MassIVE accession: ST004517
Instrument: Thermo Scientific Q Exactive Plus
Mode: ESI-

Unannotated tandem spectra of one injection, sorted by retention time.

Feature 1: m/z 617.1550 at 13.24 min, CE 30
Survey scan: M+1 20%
71.0088 | 185; 167.2083 | 169; 459.4119 | 194; 470.9422 | 188; 491.1234 | 294; 617.1530 | 999

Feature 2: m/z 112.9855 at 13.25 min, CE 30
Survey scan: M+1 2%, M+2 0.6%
57.1166 | 567; 69.5801 | 995; 71.7712 | 565; 81.3193 | 494; 97.4393 | 999; 99.5912 | 553

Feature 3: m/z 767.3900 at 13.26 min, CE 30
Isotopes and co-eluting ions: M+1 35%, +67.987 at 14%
112.9855 | 999

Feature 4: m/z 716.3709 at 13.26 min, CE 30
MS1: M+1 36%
61.9883 | 999

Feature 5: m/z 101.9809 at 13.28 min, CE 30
71.6829 | 835; 90.8271 | 999; 93.9744 | 919

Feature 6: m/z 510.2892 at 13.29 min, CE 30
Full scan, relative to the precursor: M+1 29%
57.9041 | 7; 58.0487 | 8; 78.9589 | 20; 79.9573 | 15; 88.0435 | 8; 106.9807 | 9; 107.9905 | 8; 124.0070 | 11; 255.2328 | 52; 260.7253 | 9; 262.1550 | 8; 360.2212 | 219; 361.2248 | 17; 510.2900 | 999

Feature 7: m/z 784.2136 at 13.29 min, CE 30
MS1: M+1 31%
61.9882 | 146; 84.0091 | 999; 85.0124 | 64; 96.9985 | 69; 282.3259 | 73

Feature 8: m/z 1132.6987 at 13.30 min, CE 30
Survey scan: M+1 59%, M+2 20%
78.9589 | 49; 140.0118 | 30; 196.0380 | 80; 255.2327 | 999; 256.2358 | 42; 452.2778 | 917; 453.2817 | 63

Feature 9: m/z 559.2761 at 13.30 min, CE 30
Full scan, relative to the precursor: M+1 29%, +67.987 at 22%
78.9590 | 530; 140.0114 | 159; 152.9956 | 49; 161.9940 | 82; 180.0035 | 31; 196.0378 | 999; 234.0152 | 69; 236.0304 | 438; 255.2332 | 37; 280.0208 | 71; 474.1920 | 36; 474.2598 | 667; 475.2641 | 76

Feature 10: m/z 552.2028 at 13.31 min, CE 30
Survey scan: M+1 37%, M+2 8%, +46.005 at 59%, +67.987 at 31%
51.9380 | 64; 63.0566 | 63; 68.9143 | 152; 78.9590 | 719; 105.1413 | 67; 141.9598 | 85; 152.9962 | 324; 182.0222 | 86; 196.0384 | 97; 196.8954 | 78; 249.9569 | 92; 255.2332 | 132; 267.9679 | 91; 280.1248 | 77; 285.9793 | 150; 439.9403 | 81; 480.9185 | 78; 508.2160 | 155; 552.2041 | 999

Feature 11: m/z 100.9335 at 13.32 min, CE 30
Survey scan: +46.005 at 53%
68.0942 | 999; 97.4368 | 474; 97.4433 | 400

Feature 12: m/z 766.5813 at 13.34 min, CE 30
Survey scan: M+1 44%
107.9965 | 35; 255.2326 | 345; 271.2278 | 999; 272.2309 | 68; 480.3086 | 269; 731.4345 | 35; 766.5823 | 66

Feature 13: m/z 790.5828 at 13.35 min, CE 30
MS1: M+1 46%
171.1026 | 71; 195.1390 | 108; 224.0694 | 32; 255.2329 | 361; 256.2362 | 33; 277.2172 | 185; 295.2278 | 999; 296.2311 | 90; 480.3096 | 286; 481.3138 | 43; 790.5840 | 65

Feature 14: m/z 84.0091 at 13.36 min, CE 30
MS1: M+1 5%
60.0287 | 151; 67.9401 | 999; 79.4149 | 159

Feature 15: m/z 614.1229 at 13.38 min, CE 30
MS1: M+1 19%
61.9884 | 999; 116.9287 | 37

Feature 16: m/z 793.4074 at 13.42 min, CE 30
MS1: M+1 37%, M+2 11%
68.9957 | 68; 112.9855 | 999

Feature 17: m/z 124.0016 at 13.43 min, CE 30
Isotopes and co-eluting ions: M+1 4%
52.7580 | 801; 53.7308 | 991; 65.0596 | 932; 72.5770 | 888; 73.1024 | 866; 81.5180 | 848; 90.2801 | 898; 111.4239 | 999

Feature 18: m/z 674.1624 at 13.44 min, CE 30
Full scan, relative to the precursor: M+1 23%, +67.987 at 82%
84.0090 | 999; 528.9992 | 32

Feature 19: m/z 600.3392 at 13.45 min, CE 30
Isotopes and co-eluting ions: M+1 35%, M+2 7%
84.0090 | 999; 124.0515 | 40; 150.8609 | 36; 170.8056 | 42; 253.0935 | 41; 279.2335 | 270; 432.2116 | 43; 466.6989 | 36

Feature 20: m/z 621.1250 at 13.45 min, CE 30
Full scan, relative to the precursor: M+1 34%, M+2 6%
72.8772 | 575; 177.0334 | 999; 199.2491 | 628; 327.2918 | 782

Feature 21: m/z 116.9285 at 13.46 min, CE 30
53.4148 | 178; 70.5272 | 158; 97.4410 | 999

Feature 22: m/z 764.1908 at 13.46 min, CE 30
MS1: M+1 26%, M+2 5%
84.0090 | 999; 397.1363 | 40

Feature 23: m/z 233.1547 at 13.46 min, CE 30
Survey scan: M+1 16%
233.1062 | 7; 233.1158 | 6; 233.1545 | 999; 233.2033 | 7

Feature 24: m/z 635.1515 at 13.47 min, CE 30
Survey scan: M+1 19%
61.9884 | 76; 67.9167 | 561; 112.9855 | 999; 134.0517 | 88; 145.9942 | 99; 150.0679 | 82; 422.3745 | 102; 445.1226 | 88; 469.3313 | 87; 540.7612 | 91; 560.4741 | 144

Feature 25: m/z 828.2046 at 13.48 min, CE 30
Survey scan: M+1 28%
84.0090 | 999; 623.1254 | 39

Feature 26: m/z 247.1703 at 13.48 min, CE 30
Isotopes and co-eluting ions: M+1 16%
247.1700 | 999

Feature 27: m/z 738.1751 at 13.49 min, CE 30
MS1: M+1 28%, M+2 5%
84.0090 | 999

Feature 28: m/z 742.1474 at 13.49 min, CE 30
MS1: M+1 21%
61.9884 | 999; 84.9905 | 92; 105.9117 | 51; 107.0903 | 42; 248.1594 | 45; 279.2338 | 50; 669.4174 | 57; 739.7555 | 59

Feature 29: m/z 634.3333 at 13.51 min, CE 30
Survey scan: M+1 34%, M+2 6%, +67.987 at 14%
112.9855 | 999

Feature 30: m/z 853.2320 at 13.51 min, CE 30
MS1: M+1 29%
349.3218 | 300; 424.8320 | 267; 509.5722 | 293; 542.2913 | 292; 687.1440 | 420; 707.1394 | 407; 853.2278 | 999

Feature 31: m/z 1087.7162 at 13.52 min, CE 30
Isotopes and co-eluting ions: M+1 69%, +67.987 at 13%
78.9590 | 45; 224.0690 | 87; 281.2485 | 999; 282.2514 | 51; 506.3251 | 656; 507.3285 | 63; 566.3465 | 423; 567.3498 | 32

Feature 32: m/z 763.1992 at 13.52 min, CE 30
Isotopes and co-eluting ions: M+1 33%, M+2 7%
55.9864 | 325; 61.0383 | 284; 84.0092 | 999; 103.0399 | 544; 531.1038 | 513; 763.1930 | 538

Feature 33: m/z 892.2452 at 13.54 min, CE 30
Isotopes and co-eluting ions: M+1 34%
84.0090 | 999; 85.0123 | 54; 142.1741 | 55; 401.0406 | 60; 428.3425 | 48; 438.2904 | 57; 439.4855 | 55; 498.0690 | 63; 647.1121 | 67; 745.0658 | 51

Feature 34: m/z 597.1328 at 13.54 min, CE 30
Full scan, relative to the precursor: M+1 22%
116.9288 | 881; 121.8971 | 725; 152.9954 | 999; 193.1706 | 904; 249.8350 | 754; 346.3968 | 722; 549.4943 | 747

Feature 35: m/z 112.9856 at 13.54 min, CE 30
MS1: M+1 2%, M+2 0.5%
55.3835 | 370; 69.5831 | 999; 73.9872 | 417; 83.2088 | 427; 104.7614 | 387; 105.2031 | 394

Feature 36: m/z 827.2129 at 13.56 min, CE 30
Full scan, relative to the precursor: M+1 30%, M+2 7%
84.0090 | 999; 207.0608 | 485; 219.1443 | 440; 574.9400 | 447; 827.2051 | 499

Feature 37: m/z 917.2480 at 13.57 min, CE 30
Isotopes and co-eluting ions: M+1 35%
75.0802 | 258; 141.9969 | 290; 436.2820 | 880; 438.0322 | 337; 447.3346 | 302; 710.4031 | 310; 751.1714 | 449; 772.5800 | 595; 810.5660 | 360; 917.2438 | 999

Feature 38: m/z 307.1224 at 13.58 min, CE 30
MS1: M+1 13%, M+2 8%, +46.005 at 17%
200.8385 | 55; 223.0278 | 552; 291.0908 | 999; 292.0920 | 83; 307.1221 | 128

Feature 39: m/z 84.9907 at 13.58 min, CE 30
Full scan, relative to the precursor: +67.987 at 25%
64.4678 | 999; 73.0149 | 983

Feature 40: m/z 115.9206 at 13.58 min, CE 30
57.3538 | 165; 69.4207 | 158; 70.5957 | 176; 97.4387 | 999
